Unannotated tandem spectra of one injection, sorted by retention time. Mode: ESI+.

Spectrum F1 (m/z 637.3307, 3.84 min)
BEGIN PEAKS
• 343.1662|34
• 344.1734|100
• 345.1762|19
• 346.1859|3
• 468.2493|3
• 469.2572|23
• 470.2590|8
• 512.2399|17
• 513.2425|3
• 637.3239|48
END PEAKS

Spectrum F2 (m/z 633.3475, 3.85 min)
BEGIN PEAKS
• 133.0880|12
• 180.1053|10
• 287.1468|9
• 343.1676|43
• 344.1725|40
• 345.1829|11
• 385.2055|8
• 468.2440|19
• 469.2597|100
• 512.2416|45
• 555.6343|9
• 558.0474|9
• 562.6885|9
• 630.1843|9
• 630.3303|44
• 630.8381|20
• 631.2287|10
• 631.2821|15
• 631.3347|9
END PEAKS

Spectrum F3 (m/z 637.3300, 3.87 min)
BEGIN PEAKS
• 180.1020|4
• 343.1677|36
• 344.1732|100
• 345.1752|18
• 346.1843|4
• 469.2557|23
• 470.2567|7
• 510.2164|4
• 512.2386|11
• 513.2430|7
• 633.8345|16
• 634.3307|10
• 635.2234|4
• 635.3337|3
END PEAKS

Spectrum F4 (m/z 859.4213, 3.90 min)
BEGIN PEAKS
• 163.0375|13
• 222.1134|45
• 229.0508|20
• 293.1868|12
• 298.1024|15
• 394.6835|11
• 457.2326|20
• 514.2810|13
• 640.3040|11
• 677.3525|100
• 678.3525|55
• 679.3369|18
• 695.3662|66
• 696.3597|40
END PEAKS

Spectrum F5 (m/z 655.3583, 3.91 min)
BEGIN PEAKS
• 89.0590|4
• 155.0703|5
• 229.0483|12
• 351.1433|4
• 393.1995|7
• 410.2363|4
• 419.1273|5
• 423.7225|4
• 455.1332|4
• 469.6526|4
• 533.6067|4
• 539.1481|4
• 541.1937|4
• 638.2795|4
• 652.3388|35
• 652.8482|7
• 653.1401|4
• 653.3070|4
• 653.3481|7
• 653.7803|5
• 655.3503|100
END PEAKS

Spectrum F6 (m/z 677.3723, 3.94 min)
BEGIN PEAKS
• 90.9792|3
• 126.0916|5
• 133.0837|3
• 243.1275|3
• 257.1281|2
• 349.1924|3
• 415.1710|3
• 425.1551|3
• 432.2143|4
• 475.1738|3
• 484.1205|3
• 512.8522|2
• 524.2514|2
• 609.4501|3
• 617.1744|3
• 647.3107|2
• 658.2206|3
• 665.0798|3
• 674.2925|5
• 674.3614|10
• 674.8674|6
• 675.2547|3
• 677.3653|100
END PEAKS

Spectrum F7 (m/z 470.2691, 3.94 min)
BEGIN PEAKS
• 83.0869|7
• 99.9875|7
• 106.0687|4
• 126.0911|6
• 156.0764|12
• 166.0897|5
• 177.0530|5
• 180.1009|6
• 194.0803|6
• 227.1051|5
• 229.0471|5
• 229.0907|4
• 245.0802|4
• 256.0966|5
• 271.1015|5
• 273.1169|5
• 285.1657|5
• 317.0386|5
• 334.8398|4
• 344.1747|5
• 345.1812|100
• 346.1823|22
• 468.3057|4
• 470.2675|15
END PEAKS

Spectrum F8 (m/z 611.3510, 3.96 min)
BEGIN PEAKS
• 180.1015|6
• 301.1562|10
• 329.1515|5
• 343.1660|17
• 344.1739|31
• 468.2494|100
• 469.2531|35
• 470.2570|9
• 486.2593|3
• 593.3337|61
• 594.3352|26
• 611.3442|13
END PEAKS

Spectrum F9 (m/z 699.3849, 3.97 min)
BEGIN PEAKS
• 133.0876|9
• 137.0581|5
• 234.0468|5
• 305.1566|5
• 499.1930|5
• 515.6623|4
• 580.1812|4
• 586.7668|4
• 593.4515|4
• 615.2481|9
• 622.0217|8
• 644.0143|22
• 696.1982|6
• 696.3056|7
• 696.3692|18
• 697.2113|4
• 697.3095|9
• 697.3766|6
• 699.3751|100
END PEAKS

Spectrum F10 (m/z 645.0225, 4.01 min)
BEGIN PEAKS
• 150.0978|22
• 316.1620|23
• 335.1004|34
• 341.1720|28
• 412.1196|28
• 504.0975|23
• 543.1258|24
• 547.2592|24
• 576.1903|31
• 584.2413|23
• 587.3558|22
• 599.2964|29
• 627.2168|27
• 628.2692|25
• 628.3564|33
• 642.2742|42
• 642.3999|23
• 643.2535|22
• 643.3063|29
• 643.3432|36
• 645.0197|100
END PEAKS

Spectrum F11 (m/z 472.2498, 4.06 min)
BEGIN PEAKS
• 124.0768|8
• 168.0675|8
• 180.1025|100
• 181.1071|15
• 303.1701|15
• 347.1602|8
END PEAKS

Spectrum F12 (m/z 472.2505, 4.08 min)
BEGIN PEAKS
• 81.0333|5
• 84.0818|7
• 105.0680|4
• 108.0525|3
• 120.0800|6
• 124.0752|8
• 126.0908|4
• 138.0910|7
• 150.0928|4
• 166.0856|4
• 167.0269|4
• 168.0667|17
• 168.1035|6
• 180.1028|100
• 181.1035|8
• 182.1151|5
• 209.0882|3
• 241.1269|3
• 250.1103|4
• 280.1151|7
• 284.1616|3
• 303.1691|9
• 315.1357|4
• 316.1707|3
• 347.1608|14
• 351.1926|6
• 353.2002|4
• 406.1794|4
END PEAKS

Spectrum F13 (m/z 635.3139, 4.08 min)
BEGIN PEAKS
• 109.0676|5
• 166.0910|5
• 180.1042|11
• 334.1431|6
• 344.1364|5
• 380.1461|6
• 509.2386|6
• 510.2234|100
• 511.2266|50
• 524.1597|7
• 632.3167|6
• 635.3084|32
END PEAKS

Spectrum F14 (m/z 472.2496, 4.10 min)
BEGIN PEAKS
• 124.0758|4
• 168.0666|5
• 180.1023|100
• 181.1069|17
• 303.1700|10
• 347.1615|11
• 348.1681|3
END PEAKS

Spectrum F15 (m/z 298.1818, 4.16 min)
BEGIN PEAKS
• 83.0857|100
• 84.0882|8
• 122.0949|6
• 123.1013|7
• 124.0760|18
• 126.0912|88
• 127.0966|6
• 135.0988|6
• 138.0910|6
• 148.0714|9
• 152.0696|20
• 166.0857|76
• 167.0889|7
• 178.0871|27
• 180.1014|26
• 188.0257|7
• 197.1045|7
• 197.1291|6
• 211.1222|7
• 212.1362|15
• 213.1390|16
• 225.1381|11
• 226.1467|16
• 271.1433|12
• 272.1555|14
• 273.1594|7
• 285.1604|51
• 286.1653|23
END PEAKS

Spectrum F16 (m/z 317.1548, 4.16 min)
BEGIN PEAKS
• 83.0854|97
• 126.0915|100
• 134.0968|24
• 180.1011|21
• 203.0799|24
• 206.0461|30
• 218.0479|15
• 228.0605|15
• 236.0594|48
• 240.0659|14
• 242.0694|77
• 254.0711|45
• 301.1541|16
• 315.0888|20
END PEAKS

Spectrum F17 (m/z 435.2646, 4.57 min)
BEGIN PEAKS
• 116.0717|9
• 118.0764|5
• 136.1017|6
• 137.1082|6
• 149.0141|8
• 151.1231|27
• 164.0707|6
• 168.1016|8
• 179.1140|21
• 207.1130|100
• 208.1173|7
• 243.1462|6
• 269.1511|7
• 292.2007|8
• 414.3462|6
• 417.2603|6
END PEAKS

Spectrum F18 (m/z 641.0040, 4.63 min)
BEGIN PEAKS
• 111.0468|54
• 180.1030|50
• 236.0363|47
• 291.1683|64
• 292.1724|69
• 293.1886|56
• 347.1660|50
• 351.2268|100
• 550.1268|49
• 550.1978|50
• 618.2305|51
• 639.2900|56
END PEAKS

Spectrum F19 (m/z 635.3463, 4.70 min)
BEGIN PEAKS
• 126.0907|6
• 148.0739|5
• 151.0793|4
• 175.0051|4
• 180.1024|100
• 181.1047|6
• 202.0888|12
• 206.0762|8
• 278.1042|4
• 305.1226|4
• 305.1831|13
• 315.1734|6
• 327.1680|15
• 329.1426|8
• 331.1615|77
• 332.1698|17
• 347.1602|59
• 406.1523|4
• 470.2587|11
• 480.2596|5
• 482.7673|4
• 489.2527|4
• 569.4525|4
• 632.2086|4
• 633.3893|4
• 635.3463|14
END PEAKS

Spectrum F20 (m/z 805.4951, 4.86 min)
BEGIN PEAKS
• 148.1123|6
• 165.1391|4
• 180.1015|72
• 181.1044|11
• 209.1287|28
• 305.1882|61
• 306.1884|16
• 374.2094|9
• 388.2289|6
• 501.3100|17
• 502.3088|12
• 513.3080|100
• 514.3128|49
• 626.6868|4
• 642.1581|5
• 644.0036|5
• 669.1260|5
END PEAKS

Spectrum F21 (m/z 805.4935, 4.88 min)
BEGIN PEAKS
• 148.1121|11
• 180.1033|34
• 181.0828|4
• 209.1279|33
• 227.0737|3
• 293.1859|9
• 305.1874|50
• 306.1956|4
• 388.2289|13
• 396.1256|4
• 416.1797|4
• 501.3067|24
• 502.3014|5
• 513.3088|100
• 514.3093|31
• 515.3116|4
• 803.2938|6
END PEAKS

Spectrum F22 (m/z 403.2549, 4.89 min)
BEGIN PEAKS
• 148.1121|23
• 168.1032|34
• 169.1063|6
• 180.1025|100
• 181.1054|8
• 209.1328|7
• 288.9866|6
• 293.1867|10
• 320.9854|6
• 325.1937|6
• 343.1962|6
• 345.1074|6
• 356.1889|6
• 361.9371|6
• 388.2212|24
• 389.2288|9
• 389.4427|6
• 401.3490|6
END PEAKS

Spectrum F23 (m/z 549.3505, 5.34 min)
BEGIN PEAKS
• 134.0948|22
• 140.0688|6
• 180.1021|100
• 181.1069|13
• 214.1104|4
• 257.1645|31
• 262.9205|4
• 272.0901|4
• 294.8955|4
• 310.0033|4
• 547.3376|4
END PEAKS

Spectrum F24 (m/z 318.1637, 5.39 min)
BEGIN PEAKS
• 120.0793|7
• 126.0932|3
• 136.1105|3
• 138.0914|4
• 162.0917|4
• 180.1023|100
• 181.1050|22
• 206.0486|34
• 207.0498|4
• 224.0583|32
• 240.0553|5
• 242.0733|27
END PEAKS

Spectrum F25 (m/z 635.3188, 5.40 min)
BEGIN PEAKS
• 180.1026|19
• 242.0744|4
• 331.1333|22
• 332.1386|4
• 349.1436|57
• 350.1490|9
• 361.1398|8
• 362.1518|3
• 367.1544|100
• 368.1558|10
• 369.1546|5
• 379.1554|5
• 385.1404|13
• 386.1472|5
• 403.1554|7
• 456.2189|43
• 457.2232|8
• 466.2422|5
• 474.2288|4
• 475.2368|3
• 510.2270|50
• 511.2277|20
• 512.2379|4
• 514.2290|3
• 633.3016|4
• 635.3120|37
END PEAKS

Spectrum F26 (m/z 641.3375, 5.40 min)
BEGIN PEAKS
• 180.1037|24
• 202.0830|8
• 212.0652|6
• 224.0663|73
• 225.0702|6
• 242.0774|5
• 315.1692|28
• 316.1761|7
• 337.1511|100
• 338.1539|24
• 339.1542|6
• 349.1513|40
• 350.1542|10
• 355.1585|27
• 356.1638|10
• 371.1478|7
• 399.6559|5
• 457.2177|5
• 496.2446|10
• 498.2325|6
• 513.1937|6
• 514.2531|27
• 515.2478|11
• 516.2473|8
• 602.0288|5
• 621.3261|51
• 622.3172|15
• 623.3323|12
END PEAKS

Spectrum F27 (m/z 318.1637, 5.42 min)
BEGIN PEAKS
• 121.0905|4
• 126.0910|4
• 137.0585|4
• 180.1018|100
• 181.1055|9
• 206.0484|19
• 224.0588|25
• 225.0606|4
• 242.0717|31
• 243.0741|5
END PEAKS

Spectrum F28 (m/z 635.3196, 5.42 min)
BEGIN PEAKS
• 99.9856|5
• 180.1026|21
• 181.1075|3
• 331.1325|36
• 332.1354|8
• 349.1446|48
• 350.1445|7
• 367.1545|100
• 368.1611|26
• 369.1628|4
• 385.1465|15
• 386.1422|4
• 403.1577|8
• 456.2160|32
• 457.2203|9
• 474.2269|6
• 510.2272|55
• 511.2337|16
• 512.2305|4
• 514.2464|5
END PEAKS

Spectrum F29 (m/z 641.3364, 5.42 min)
BEGIN PEAKS
• 212.0652|19
• 216.1012|5
• 224.0666|92
• 225.0723|9
• 315.1676|27
• 331.1325|6
• 336.3976|5
• 337.1495|100
• 338.1539|24
• 349.1476|9
• 350.1531|7
• 355.1612|12
• 356.1600|6
• 367.1564|8
• 371.1535|6
• 372.1570|7
• 418.1333|5
• 496.2435|7
• 514.2519|19
• 515.1513|5
• 515.2518|5
• 537.2288|6
• 573.1535|6
• 621.3257|46
• 622.3150|15
• 638.3162|8
• 639.3205|7
• 641.3300|50
END PEAKS

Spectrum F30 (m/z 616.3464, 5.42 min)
BEGIN PEAKS
• 180.1024|18
• 202.0837|16
• 305.1879|9
• 315.1677|100
• 316.1722|10
• 327.1694|53
• 328.1698|5
END PEAKS

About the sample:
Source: Homo sapiens
MS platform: maXis
Preparation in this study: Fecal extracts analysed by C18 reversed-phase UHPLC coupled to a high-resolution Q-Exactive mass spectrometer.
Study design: Untargeted metabolomics of human fecal samples from people with inflammatory bowel disease (Crohn's disease, ulcerative colitis) and healthy people, to relate metabolite profiles to disease group and severity. Runs include extraction blanks, no-injection blanks and standard mixes.
Clinical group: healthy
Material: feces
Project: IBD Severity Part 2 Human Samples
Keywords: Human, IBD, Fecal, Serum
